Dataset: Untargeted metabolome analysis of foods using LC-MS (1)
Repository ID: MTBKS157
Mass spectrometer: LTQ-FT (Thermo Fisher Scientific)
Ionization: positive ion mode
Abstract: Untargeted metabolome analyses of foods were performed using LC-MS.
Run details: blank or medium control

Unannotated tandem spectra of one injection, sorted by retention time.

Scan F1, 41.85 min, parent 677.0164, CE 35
# very strong (> 50 %)
643.7652

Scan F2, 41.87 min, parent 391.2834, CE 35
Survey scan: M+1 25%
# very strong (> 50 %)
149.0117,149.9491
# strong (20–50 %)
166.8949,279.8915,374.2583
# medium (5–20 %)
167.8305,261.8634,278.7960,293.0817,311.2478,336.1415,361.0269,375.3994
# weak (≤ 5 %)
164.8384,328.7883,332.8251

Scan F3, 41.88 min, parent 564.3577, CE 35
# very strong (> 50 %)
547.3802
# medium (5–20 %)
353.0165

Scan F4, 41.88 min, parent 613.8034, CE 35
# very strong (> 50 %)
596.2331
# strong (20–50 %)
198.7690,305.3508,558.8350,562.6118,611.4348
# medium (5–20 %)
374.0326,438.9720

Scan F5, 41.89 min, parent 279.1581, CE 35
# very strong (> 50 %)
204.8287
# strong (20–50 %)
148.9431
# medium (5–20 %)
166.9612,261.1046
# weak (≤ 5 %)
262.0654

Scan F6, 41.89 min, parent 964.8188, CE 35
# very strong (> 50 %)
869.2833,922.3948,936.6702

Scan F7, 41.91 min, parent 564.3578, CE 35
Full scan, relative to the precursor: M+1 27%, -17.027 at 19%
# very strong (> 50 %)
547.3399
# medium (5–20 %)
309.0204

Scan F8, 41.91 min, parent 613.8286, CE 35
# very strong (> 50 %)
198.9067,590.4938,595.9980
# strong (20–50 %)
224.9361,428.0323,499.3213,566.9853,568.2065,596.7159
# medium (5–20 %)
342.0317,542.1521

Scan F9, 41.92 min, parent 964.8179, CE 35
# very strong (> 50 %)
946.2905
# strong (20–50 %)
398.7435,926.8528

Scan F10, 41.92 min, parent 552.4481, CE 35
# very strong (> 50 %)
344.3403,535.2693
# strong (20–50 %)
294.1182,362.8363,491.4532

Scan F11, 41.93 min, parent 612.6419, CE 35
# very strong (> 50 %)
202.9379,573.9999,589.4498
# strong (20–50 %)
518.2820,524.6342,574.6641,577.0147,595.3164,596.0645
# medium (5–20 %)
450.6750,594.0501

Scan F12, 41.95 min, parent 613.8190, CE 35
# very strong (> 50 %)
426.1114,515.4002,542.3570,567.5973,590.6196,596.3821
# strong (20–50 %)
331.3627,355.2122,454.9568,587.9885

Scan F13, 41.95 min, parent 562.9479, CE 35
# very strong (> 50 %)
395.0342,522.3217,545.2740
# strong (20–50 %)
313.3865,409.2856,484.0156,527.2569,544.1566
# medium (5–20 %)
422.8205

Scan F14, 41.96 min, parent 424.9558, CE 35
# very strong (> 50 %)
383.8398,407.1707
# strong (20–50 %)
406.2362
# medium (5–20 %)
179.2303,232.1188,257.0845,278.2244,280.0589,284.1831,303.0452,309.3851,353.2115,361.7702,377.3375,379.0716,382.9456,389.0823,393.1168,394.2821,397.3134
# weak (≤ 5 %)
146.0369

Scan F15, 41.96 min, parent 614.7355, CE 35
# very strong (> 50 %)
605.0800
# strong (20–50 %)
221.2220,500.0472,518.0668,552.5283,579.5098,596.6517,597.3668
# medium (5–20 %)
264.0512,322.9989,380.9550,463.3472,547.3504,550.2556,564.3576

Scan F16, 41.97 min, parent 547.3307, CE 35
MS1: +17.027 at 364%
# very strong (> 50 %)
309.3365,529.9361
# strong (20–50 %)
192.0690,223.1916,397.0992,415.2373,451.1136,459.4564,503.5325,528.9249
# medium (5–20 %)
177.1906,221.0504,353.2560,441.2324,491.7613,510.3727,519.3300

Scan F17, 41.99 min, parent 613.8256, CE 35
# very strong (> 50 %)
372.9488,483.9648,550.3484
# strong (20–50 %)
371.2169,479.3771,595.0521

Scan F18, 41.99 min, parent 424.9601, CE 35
# very strong (> 50 %)
407.3003
# strong (20–50 %)
167.0706,329.0378,367.2156,378.7708,389.4458,406.4559
# medium (5–20 %)
174.9482,186.0225,197.0724,215.2672,232.7956,262.2467,281.2099,304.6930,305.3210,322.2419,326.9745,348.0648,363.2884,365.3138,371.3120,384.0167,415.9275

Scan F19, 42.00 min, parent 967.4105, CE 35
# very strong (> 50 %)
952.6316
# strong (20–50 %)
782.7047,830.9395,856.3137,898.1139
# medium (5–20 %)
338.0453

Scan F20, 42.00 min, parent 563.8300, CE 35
# very strong (> 50 %)
547.3575
# medium (5–20 %)
545.6058

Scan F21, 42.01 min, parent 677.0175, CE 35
# very strong (> 50 %)
603.8958,618.4033,658.8532,663.3524
# medium (5–20 %)
561.1885,586.6060,592.0196,659.8170

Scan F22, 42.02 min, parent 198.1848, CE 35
# very strong (> 50 %)
96.9093,106.9165
# strong (20–50 %)
71.9095,92.9781,95.0849,100.0672,110.9389,114.0562,128.0991,156.8153
# medium (5–20 %)
78.9086,86.0344,109.0924,121.0389,124.1140,125.0278,135.0341,138.1499,139.1633,141.9916,162.1286,163.1920,180.0925,181.2117
# weak (≤ 5 %)
112.0252,122.8617

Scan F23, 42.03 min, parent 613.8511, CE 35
# very strong (> 50 %)
397.1791,463.9587,509.1188,530.7585,539.2824,564.8427,594.8578
# strong (20–50 %)
384.9249,596.2358

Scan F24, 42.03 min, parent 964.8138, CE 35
# very strong (> 50 %)
918.7755
# strong (20–50 %)
860.1204
# medium (5–20 %)
637.1726,779.7112,879.1281,888.8977

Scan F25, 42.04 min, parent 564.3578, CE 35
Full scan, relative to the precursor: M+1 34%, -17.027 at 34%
# very strong (> 50 %)
548.3893
# medium (5–20 %)
546.7084,547.3240

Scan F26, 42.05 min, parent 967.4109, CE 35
# very strong (> 50 %)
882.5157

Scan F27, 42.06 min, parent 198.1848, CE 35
# very strong (> 50 %)
82.9203,97.0492,107.0314
# strong (20–50 %)
69.0181,79.0285,81.0465,86.0531,93.0115,95.0053,111.0046,114.0924,121.0795,128.0799,134.9970,138.9689,155.8999,156.9305,163.1828,180.0848
# medium (5–20 %)
67.0161,71.9849,88.1242,91.0112,110.1514,123.0881,124.9886,142.0689,170.1185

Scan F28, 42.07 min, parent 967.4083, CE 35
# very strong (> 50 %)
543.7220,948.8821
# strong (20–50 %)
897.8656,912.7371,958.9981

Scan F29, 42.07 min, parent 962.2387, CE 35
# very strong (> 50 %)
884.0821,955.3740
# strong (20–50 %)
704.6285,761.0934

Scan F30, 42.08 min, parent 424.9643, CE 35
# very strong (> 50 %)
407.1989
# strong (20–50 %)
406.0615
# medium (5–20 %)
167.8494,227.1343,243.2534,265.3328,279.1527,322.9026,358.2585,359.1938,367.4171,368.0393,391.9091,408.3824
# weak (≤ 5 %)
183.0948,291.0581

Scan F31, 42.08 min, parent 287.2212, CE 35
# very strong (> 50 %)
269.0705
# strong (20–50 %)
224.8756,241.2272,270.1323
# medium (5–20 %)
128.9554,137.0585,164.9271,175.0318,175.8679,215.9151,217.2134,223.1785,243.1587,246.0946,247.1093,251.2488,259.1170,266.7858,277.8681
# weak (≤ 5 %)
135.1451,158.9780,201.0289,231.0561,235.2306,258.2302

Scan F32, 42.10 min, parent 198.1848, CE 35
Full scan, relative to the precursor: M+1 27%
# very strong (> 50 %)
82.9645,95.0635,96.9577,107.0288,111.0027
# strong (20–50 %)
68.9500,81.0456,92.9414,109.0408,114.0572,121.0950,125.0013,128.1130,135.1270,156.0939,180.1307
# medium (5–20 %)
66.9735,72.0481,85.9749,91.0126,98.0975,100.0349,104.8820,138.0358,139.0676,152.1670,156.8624,163.1145

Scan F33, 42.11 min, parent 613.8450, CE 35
# very strong (> 50 %)
451.2714,471.5320,523.4362,529.0585,569.7230,596.8425,611.9460
# strong (20–50 %)
270.0813,443.2724,519.5787,567.1886,567.9045,577.8740

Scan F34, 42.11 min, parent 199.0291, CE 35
# very strong (> 50 %)
157.8928
# strong (20–50 %)
180.9652
# medium (5–20 %)
82.9939,93.0396,95.1050,97.0209,107.0083,111.0703,121.0505,125.0074,128.0327,163.1716
# weak (≤ 5 %)
69.0111,99.8735,114.0861,135.0034

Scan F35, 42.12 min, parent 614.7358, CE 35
# very strong (> 50 %)
347.1014,433.2682,557.4146,561.8658,597.0904
# strong (20–50 %)
240.1227,322.8394,341.1812,573.5452,578.1743
# medium (5–20 %)
428.8232,521.5146,596.0556

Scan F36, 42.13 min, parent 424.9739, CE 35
# very strong (> 50 %)
217.0414,379.0361,407.3571
# strong (20–50 %)
185.2033,339.3017,347.8417,383.0774,384.1692
# medium (5–20 %)
161.0244,203.1202,220.9472,261.3250,269.2151,278.1244,335.1039,361.3461,365.3572,367.7923,381.1402,396.7209,401.4423
# weak (≤ 5 %)
239.1371,362.9361

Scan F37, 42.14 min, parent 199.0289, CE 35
# very strong (> 50 %)
157.9003
# strong (20–50 %)
97.0476,181.0396
# medium (5–20 %)
80.9264,82.8983,92.9491,95.0340,99.9079,106.9671,120.9942,135.1049,139.0939,163.1398
# weak (≤ 5 %)
78.9518,121.8761,123.0488,137.0428

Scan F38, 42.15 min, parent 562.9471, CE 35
# very strong (> 50 %)
545.1104
# strong (20–50 %)
309.1189,348.8420,460.3396
# medium (5–20 %)
466.5530,504.2443,521.7933,537.9360,546.0413
# weak (≤ 5 %)
505.0529

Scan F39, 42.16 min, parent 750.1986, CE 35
# very strong (> 50 %)
727.1010
# strong (20–50 %)
450.3725,731.3605
# medium (5–20 %)
283.2653

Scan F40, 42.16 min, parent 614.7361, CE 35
# very strong (> 50 %)
410.2640,558.2162
# strong (20–50 %)
227.7964,471.9044,554.9926,568.8143
# medium (5–20 %)
349.3159,380.9152,496.8366,596.0585,597.1180

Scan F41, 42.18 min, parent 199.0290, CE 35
# very strong (> 50 %)
157.8312
# strong (20–50 %)
181.1302
# medium (5–20 %)
68.8869,80.9233,82.9521,95.0125,96.9936,98.0162,99.9984,107.0034,110.9909,120.9689,139.0920,163.1026,171.0280
# weak (≤ 5 %)
85.9284,92.9367,124.9682,134.9973

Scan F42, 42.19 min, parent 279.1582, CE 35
# very strong (> 50 %)
204.9174
# medium (5–20 %)
166.7969,204.2282,219.0270
# weak (≤ 5 %)
149.1356

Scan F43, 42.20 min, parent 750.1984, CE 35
# very strong (> 50 %)
383.8497,448.2290,481.7607,658.2283

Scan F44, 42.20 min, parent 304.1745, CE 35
# very strong (> 50 %)
287.1555
# strong (20–50 %)
182.9752,241.2607,259.1287,263.0692,273.0748,290.3270
# medium (5–20 %)
147.1369,170.0566,176.8920,184.8761,190.0118,205.2004,210.9574,245.1151,246.0852,255.1854,258.1408,269.0435,284.1956
# weak (≤ 5 %)
261.2996

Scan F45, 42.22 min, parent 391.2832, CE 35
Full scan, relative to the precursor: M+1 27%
# very strong (> 50 %)
148.9594,280.0955,374.0529
# strong (20–50 %)
149.9288,167.0108,167.8540,278.8635,374.9777
# medium (5–20 %)
121.0057,144.8253,198.0113,260.1169,260.8008,261.7223,311.1961,322.8198,333.0599,348.2376,351.2751,357.2058,360.0712,379.9045
# weak (≤ 5 %)
329.0204,338.9016,360.9066

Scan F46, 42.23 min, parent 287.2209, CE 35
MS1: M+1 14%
# very strong (> 50 %)
269.2446
# strong (20–50 %)
161.0749,223.1422,244.0920,245.9520
# medium (5–20 %)
125.1566,225.0337,231.2775,255.0805

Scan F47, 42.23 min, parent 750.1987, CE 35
# very strong (> 50 %)
715.2560

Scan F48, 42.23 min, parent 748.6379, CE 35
# very strong (> 50 %)
716.8273
# strong (20–50 %)
336.1831,684.8156
# medium (5–20 %)
338.9984

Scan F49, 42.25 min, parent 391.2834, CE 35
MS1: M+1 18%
# very strong (> 50 %)
148.9842,280.1450
# strong (20–50 %)
150.0506,166.9064,261.1100,278.7381
# medium (5–20 %)
167.8652,255.8760,271.9556,321.0493,325.1666,346.4229,351.0620,373.2159,374.4204,375.1459

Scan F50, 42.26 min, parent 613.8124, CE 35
# very strong (> 50 %)
455.2325,545.5416,592.8094
# strong (20–50 %)
295.1138,566.9821,575.5289,595.2014
# medium (5–20 %)
244.0908,381.4502,504.1368,567.9112,583.8542,612.0922

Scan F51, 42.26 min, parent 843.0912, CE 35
# very strong (> 50 %)
582.9601
# strong (20–50 %)
791.4467,801.7399,804.5284,814.3286,824.6862,825.3573
# medium (5–20 %)
499.2974,758.9168,770.9166,788.5588,810.8367,840.8239
